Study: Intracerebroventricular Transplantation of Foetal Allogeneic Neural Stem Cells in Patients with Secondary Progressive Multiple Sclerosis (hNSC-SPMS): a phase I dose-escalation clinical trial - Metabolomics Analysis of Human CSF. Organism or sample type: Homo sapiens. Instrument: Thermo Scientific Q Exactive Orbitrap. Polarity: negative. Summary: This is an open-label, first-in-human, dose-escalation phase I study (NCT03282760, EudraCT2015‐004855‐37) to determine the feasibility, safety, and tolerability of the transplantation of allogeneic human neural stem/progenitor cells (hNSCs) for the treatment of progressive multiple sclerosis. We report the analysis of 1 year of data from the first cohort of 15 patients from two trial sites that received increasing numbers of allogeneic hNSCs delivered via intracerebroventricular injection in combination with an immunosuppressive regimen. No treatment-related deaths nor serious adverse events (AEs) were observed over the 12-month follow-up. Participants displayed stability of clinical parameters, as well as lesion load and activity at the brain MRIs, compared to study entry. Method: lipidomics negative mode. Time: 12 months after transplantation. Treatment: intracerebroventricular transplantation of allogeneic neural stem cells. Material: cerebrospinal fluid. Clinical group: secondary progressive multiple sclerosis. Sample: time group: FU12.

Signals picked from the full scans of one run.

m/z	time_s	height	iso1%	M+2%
299.151	51	9.0e3	-	-
400.999	51	8.9e3	-	-
271.228	51	7.5e3	-	-
137.071	52	1.0e5	-	-
522.083	52	8.8e3	-	-
209.004	52	8.5e3	-	-
242.056	52	8.4e3	-	-
252.172	52	8.2e3	-	-
225.135	52	8.0e3	-	-
201.940	52	7.5e3	-	-
127.086	52	3.8e4	-	-
231.134	52	1.6e4	-	-
242.104	52	8.6e3	-	-
214.108	52	8.1e3	-	-
272.151	52	7.1e3	-	-
304.167	53	9.0e3	-	-
146.035	53	8.2e3	-	-
133.076	53	8.1e3	-	-
320.198	53	9.9e3	-	-
189.979	53	9.7e3	-	-
129.055	53	9.4e3	-	-
265.131	53	9.2e3	-	-
207.077	53	7.7e3	-	-
198.905	54	1.7e4	-	-
293.176	54	1.1e4	-	-
225.186	54	8.3e3	-	-
209.067	54	7.6e3	-	-
226.108	54	7.4e3	-	-
290.151	54	1.1e4	-	-
179.071	54	8.3e3	-	-
307.178	54	7.8e3	-	-
230.130	55	6.9e3	-	-
217.098	55	9.7e3	-	-
191.101	55	8.5e3	-	-
198.941	55	7.6e3	-	-
176.092	56	1.4e4	-	-
165.077	56	1.1e4	-	-
319.178	56	8.1e3	-	-
303.183	56	8.1e3	-	-
148.087	56	7.4e3	-	-
257.240	57	1.2e4	-	-
324.193	57	9.0e3	-	-
225.186	57	8.4e3	-	-
189.066	57	9.6e3	-	-
208.098	57	8.4e3	-	-
237.144	57	8.4e3	-	-
229.156	57	8.0e3	-	-
277.156	57	7.4e3	-	-
671.099	57	6.3e3	-	-
237.044	58	9.9e3	-	-
194.129	58	9.9e3	-	-
226.108	58	8.7e3	-	-
183.067	58	7.7e3	-	-
181.061	59	8.7e3	-	-
221.067	59	7.4e3	-	-
158.035	59	7.3e3	-	-
236.870	59	9.9e3	-	-
200.173	59	9.1e3	-	-
239.871	59	9.6e3	-	-
136.039	59	8.2e3	-	-
202.144	59	8.0e3	-	-
265.131	59	8.0e3	-	-
426.022	59	8.0e3	-	-
242.104	59	7.9e3	-	-
237.161	59	6.5e3	-	-
746.138	60	1.1e4	-	-
317.977	60	7.9e3	-	-
240.871	60	2.3e4	-	-
195.138	60	9.9e3	-	-
509.119	61	8.5e3	-	-
190.062	61	7.5e3	-	-
203.082	61	7.3e3	-	-
270.252	61	7.0e3	-	-
223.134	61	1.2e4	-	-
237.992	61	1.0e4	-	-
255.055	61	1.7e4	-	-
238.969	61	1.1e4	-	-
399.040	61	9.9e3	-	-
320.198	61	9.2e3	-	-
320.034	61	8.6e3	-	-
218.104	61	6.8e3	-	-
242.151	61	6.7e3	-	-
145.061	61	6.5e3	-	-
149.060	62	7.6e3	-	-
595.101	63	1.0e4	-	-
201.124	63	9.5e3	-	-
288.182	63	1.0e4	-	-
319.178	63	8.0e3	-	-
129.054	63	8.0e3	-	-
270.136	63	7.8e3	-	-
313.177	63	7.4e3	-	-
275.114	63	2.8e4	-	-
522.083	63	9.6e3	-	-
208.097	63	7.1e3	-	-
198.124	64	1.8e4	-	-
233.140	64	9.8e3	-	-
310.178	64	1.2e4	-	-
175.133	64	8.7e3	-	-
282.183	65	1.1e4	-	-
300.043	65	1.2e4	-	-
163.087	65	9.0e4	-	-
131.060	65	1.9e4	-	-
238.870	65	1.7e4	-	-
183.102	65	1.1e4	-	-
155.070	65	8.5e3	-	-
153.102	66	8.7e4	-	-
143.045	66	7.5e4	-	-
169.097	66	6.2e4	-	-
172.097	66	3.9e4	-	-
202.903	66	2.6e4	-	-
238.156	66	2.3e4	-	-
189.007	66	2.0e4	-	-
139.050	66	1.9e4	-	-
157.061	66	1.9e4	-	-
345.034	66	1.5e4	-	-
203.904	66	1.3e4	-	-
218.999	66	1.3e4	-	-
142.040	66	1.2e4	-	-
129.054	66	1.1e4	-	-
134.060	66	1.1e4	-	-
130.086	66	9.8e3	-	-
149.071	66	9.4e4	-	-
146.965	66	5.3e4	-	-
192.114	66	4.8e4	-	-
224.140	66	4.6e4	-	-
165.066	66	4.3e4	-	-
250.156	66	3.9e4	-	-
147.055	66	3.0e4	-	-
211.133	66	2.2e4	-	-
308.198	66	1.8e4	-	-
187.087	66	1.8e4	-	-
237.871	66	1.6e4	-	-
306.182	66	1.6e4	-	-
170.072	66	1.1e4	-	-
164.082	67	1.1e5	-	-
211.108	67	6.6e4	-	-
236.140	67	6.4e4	-	-
255.135	67	4.5e4	-	-
175.087	67	3.3e4	-	-
170.081	67	3.1e4	-	-
226.144	67	2.6e4	-	-
251.140	67	2.5e4	-	-
168.113	67	2.4e4	-	-
177.066	67	2.4e4	-	-
289.167	67	2.3e4	-	-
280.167	67	2.2e4	-	-
384.950	67	2.0e4	-	-
212.140	67	2.0e4	-	-
206.129	67	1.9e4	-	-
235.979	67	1.8e4	-	-
249.124	67	1.5e4	-	-
126.055	67	1.5e4	-	-
170.093	67	1.5e4	-	-
200.903	67	1.4e4	-	-
189.124	67	1.3e4	-	-
284.170	67	1.3e4	-	-
146.081	67	1.2e4	-	-
163.050	67	1.2e4	-	-
183.113	67	1.0e5	-	-
140.071	67	7.4e4	16	-
222.936	67	6.5e4	-	-
223.121	67	5.9e4	-	-
179.082	67	4.9e4	-	-
234.125	67	4.6e4	-	-
153.066	67	4.4e4	-	-
250.119	67	3.2e4	-	-
233.129	67	3.0e4	-	-
263.152	67	2.5e4	-	-
245.151	67	2.3e4	-	-
236.104	67	2.2e4	-	-
166.993	67	2.1e4	-	-
264.172	67	2.0e4	-	-
200.082	67	2.0e4	-	-
237.136	67	2.0e4	-	-
224.128	67	2.0e4	-	-
327.193	67	1.7e4	-	-
134.071	67	1.7e4	-	-
176.980	67	1.6e4	-	-
143.081	67	1.2e4	-	-
374.992	67	1.1e4	-	-
204.114	68	5.2e4	-	-
166.098	68	4.7e4	-	-
194.905	68	3.2e4	-	-
152.082	68	2.7e4	-	-
235.120	68	2.6e4	-	-
260.141	68	2.6e4	-	-
241.156	68	2.6e4	-	-
180.113	68	2.5e4	-	-
199.108	68	2.4e4	-	-
264.952	68	2.3e4	-	-
183.077	68	2.2e4	-	-
196.097	68	2.0e4	-	-
225.757	68	1.9e4	-	-
241.119	68	1.8e4	-	-
127.050	68	1.6e4	-	-
200.128	68	1.6e4	-	-
138.066	68	1.5e4	-	-
142.050	68	1.5e4	-	-
188.010	68	1.3e4	-	-
128.034	68	1.1e4	-	-
169.086	68	9.3e3	-	-
159.893	68	5.1e4	-	-
210.124	68	3.5e4	-	-
133.040	68	2.2e4	-	-
270.215	68	1.7e4	-	-
394.946	68	1.6e4	-	-
399.944	68	1.4e4	-	-
191.128	68	1.3e4	-	-
272.151	68	1.2e4	-	-
422.851	68	1.2e4	-	-
447.082	68	1.2e4	-	-
261.042	68	7.0e4	-	-
523.135	68	3.9e4	38	-
215.009	68	2.6e4	-	-
400.945	68	1.9e4	-	-
173.092	68	1.8e4	-	-
245.141	68	1.6e4	-	-
398.944	68	1.6e4	-	-
372.066	68	1.4e4	-	-
146.023	68	9.8e3	-	-
179.070	68	9.1e3	-	-
190.098	69	9.0e4	-	-
140.070	69	7.0e4	-	-
161.071	69	3.5e4	-	-
222.932	69	3.2e4	-	-
270.146	69	2.3e4	-	-
150.055	69	2.1e4	-	-
156.102	69	1.6e4	-	-
145.076	69	1.4e4	-	-
185.082	69	1.3e4	-	-
158.035	69	1.1e4	-	-
143.045	69	6.1e4	-	-
223.120	69	5.7e4	-	-
221.066	69	1.2e4	-	-
205.144	69	9.6e3	-	-
219.113	69	2.6e4	-	-
222.317	69	1.4e4	-	-
179.118	69	1.4e4	-	-
206.906	69	1.4e4	-	-
249.124	69	1.3e4	-	-
281.187	69	1.2e4	-	-
136.039	69	1.2e4	-	-
187.108	69	1.0e4	-	-
155.070	70	1.5e4	-	-
200.173	70	1.4e4	-	-
218.094	70	1.4e4	-	-
160.087	70	1.2e4	-	-
238.672	70	8.3e4	-	-
174.992	70	3.7e4	-	-
224.671	70	2.6e4	-	-
308.162	70	2.1e4	-	-
279.146	70	1.3e4	-	-
197.154	70	1.3e4	-	-
268.167	70	1.3e4	-	-
212.075	70	1.1e4	-	-
301.006	71	3.0e4	-	-
745.139	71	3.0e4	-	-
212.104	71	2.7e4	-	-
233.105	71	1.4e4	-	-
239.445	71	9.9e4	-	-
238.678	71	3.9e4	-	-
159.014	71	3.5e4	-	-
236.104	71	1.9e4	-	-
281.249	71	1.9e4	-	-
214.108	71	1.5e4	-	-
201.322	71	1.3e4	-	-
283.049	71	1.3e4	-	-
252.172	71	1.1e4	-	-
150.066	71	9.0e4	-	-
149.071	71	8.4e4	-	-
167.082	71	7.4e4	-	-
140.071	71	6.6e4	-	-
248.140	71	6.0e4	-	-
257.151	71	2.0e4	-	-
174.113	71	2.0e4	-	-
242.140	71	1.8e4	-	-
322.177	71	1.8e4	-	-
292.167	71	1.3e4	-	-
285.182	71	1.2e4	-	-
234.871	71	1.2e4	-	-
207.124	71	1.1e4	-	-
218.999	71	1.1e4	-	-
183.138	71	1.1e4	-	-
671.099	71	8.9e3	-	-
182.101	71	8.3e3	-	-
187.009	72	9.5e4	-	-
151.087	72	5.6e4	-	-
240.136	72	1.6e4	-	-
167.118	72	1.3e4	-	-
271.228	72	1.2e4	-	-
284.170	72	1.0e4	-	-
133.076	72	9.6e3	-	-
190.985	72	8.9e3	-	-
161.045	72	5.3e4	-	-
282.995	72	1.6e4	-	-
203.904	72	1.4e4	-	-
174.954	72	8.4e3	-	-
158.938	72	3.7e4	-	-
508.121	72	2.0e4	-	-
400.999	72	1.1e4	-	-
329.021	72	1.0e4	-	-
301.144	73	1.1e4	-	-
447.034	73	1.0e4	-	-
154.106	73	9.9e3	-	-
143.045	73	7.6e4	-	-
162.019	73	1.2e4	-	-
238.144	73	1.1e4	-	-
233.105	73	9.9e3	-	-
165.077	73	8.5e3	-	-
200.903	74	1.3e4	-	-
237.871	74	1.1e4	-	-
426.022	74	1.1e4	-	-
128.034	74	8.2e3	-	-
201.322	74	1.4e4	-	-
306.182	75	1.1e4	-	-
137.034	75	1.1e4	-	-
160.087	75	1.1e4	-	-
206.118	75	9.6e3	-	-
129.054	75	8.0e3	-	-
146.965	75	5.6e4	-	-
127.050	75	1.3e4	-	-
184.117	75	1.1e4	-	-
223.379	75	8.1e4	-	-
285.027	75	1.6e4	-	-
178.087	75	1.5e4	-	-
251.151	75	1.5e4	-	-
257.239	75	1.1e4	-	-
155.070	75	9.2e3	-	-
197.129	76	4.5e4	-	-
227.004	76	2.4e4	-	-
144.102	76	1.7e4	-	-
214.189	76	1.1e4	-	-
245.129	76	1.0e4	-	-
164.090	76	8.6e3	-	-
136.039	76	7.0e3	-	-
159.102	76	9.9e3	-	-
150.012	77	2.0e4	-	-
194.118	77	2.0e4	-	-
150.066	77	8.3e4	-	-
203.119	77	1.4e4	-	-
194.981	77	1.2e4	-	-
191.128	77	1.2e4	-	-
344.999	77	1.2e4	-	-
189.978	77	1.1e4	-	-
185.129	77	9.6e3	-	-
374.992	77	7.7e3	-	-
199.098	77	1.3e4	-	-
351.034	77	1.1e4	-	-
198.113	78	2.9e4	-	-
255.055	78	2.9e4	-	-
301.167	78	1.7e4	-	-
189.124	78	1.5e4	-	-
462.139	78	1.4e4	-	-
215.129	78	1.3e4	-	-
130.086	78	1.1e4	-	-
158.126	78	1.1e4	-	-
177.967	78	9.7e3	-	-
145.086	78	9.6e3	-	-
267.136	78	2.1e4	-	-
746.138	78	1.4e4	-	-
358.014	78	1.2e4	-	-
376.025	78	1.1e4	-	-
398.944	78	1.1e4	-	-
267.172	79	2.1e4	-	-
299.051	79	2.1e4	-	-
245.151	79	1.8e4	-	-
201.322	79	1.7e4	-	-
524.135	79	1.4e4	-	-
376.988	79	1.4e4	-	-
146.023	79	1.2e4	-	-
160.097	79	1.0e4	-	-
238.676	79	6.6e4	-	-
185.118	79	3.1e4	-	-
183.102	79	1.4e4	-	-
155.070	79	1.3e4	-	-
163.060	79	1.3e4	-	-
179.056	79	1.3e4	-	-
139.075	79	7.9e3	-	-
212.129	79	3.6e4	-	-
184.097	79	3.4e4	-	-
223.681	79	2.9e4	-	-
446.085	79	2.5e4	-	-
216.114	79	2.4e4	-	-
269.013	79	2.3e4	-	-
239.164	79	2.0e4	-	-
447.082	79	1.9e4	-	-
360.016	79	1.1e4	-	-
141.053	79	1.0e4	-	-
150.066	80	8.0e4	7	-
140.071	80	7.9e4	-	-
161.045	80	5.0e4	-	-
228.205	80	2.9e4	-	-
431.124	80	2.5e4	-	-
279.172	80	2.0e4	-	-
508.122	80	1.7e4	-	-
166.061	80	1.5e4	-	-
498.171	80	1.1e4	-	-
128.070	80	9.8e3	-	-
136.076	80	7.7e3	-	-
143.045	80	8.5e4	-	-
